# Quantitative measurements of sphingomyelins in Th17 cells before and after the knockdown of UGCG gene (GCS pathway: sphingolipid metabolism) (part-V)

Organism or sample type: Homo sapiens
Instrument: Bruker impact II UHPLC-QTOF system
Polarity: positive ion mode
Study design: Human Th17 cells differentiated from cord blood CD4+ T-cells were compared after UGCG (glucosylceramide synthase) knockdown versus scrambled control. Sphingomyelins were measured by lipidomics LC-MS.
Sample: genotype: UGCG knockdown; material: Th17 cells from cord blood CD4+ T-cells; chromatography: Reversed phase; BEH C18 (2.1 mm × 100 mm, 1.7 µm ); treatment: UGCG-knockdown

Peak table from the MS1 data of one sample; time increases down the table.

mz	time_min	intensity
784.661	7.20	4.3e3
806.643	7.20	2.3e3
637.621	7.20	2.0e3
659.602	7.20	2.0e3
675.576	7.20	1.7e3
822.615	7.20	1.2e3
622.610	7.20	8.2e2
760.538	7.20	7.7e2
1031.698	7.20	7.5e2
766.652	7.21	4.1e3
604.597	7.21	9.2e2
593.446	7.22	1.6e3
558.543	7.23	1.0e3
775.581	7.23	1.0e3
362.924	7.23	8.6e2
355.260	7.23	7.9e2
680.562	7.23	7.7e2
571.426	7.23	7.6e2
308.049	7.23	7.5e2
706.586	7.24	1.0e3
563.497	7.24	9.7e2
352.243	7.24	9.5e2
431.238	7.24	8.5e2
445.117	7.24	8.3e2
669.482	7.24	8.1e2
934.339	7.25	1.6e3
828.683	7.25	1.0e3
572.520	7.25	7.8e2
802.668	7.26	1.4e3
733.542	7.26	1.0e3
837.676	7.26	8.7e2
769.428	7.26	8.0e2
728.492	7.26	7.6e2
603.528	7.27	2.1e3
563.535	7.27	1.2e3
827.695	7.28	1.7e3
521.326	7.28	9.4e2
485.299	7.28	7.5e2
896.704	7.29	1.8e3
371.099	7.29	1.1e3
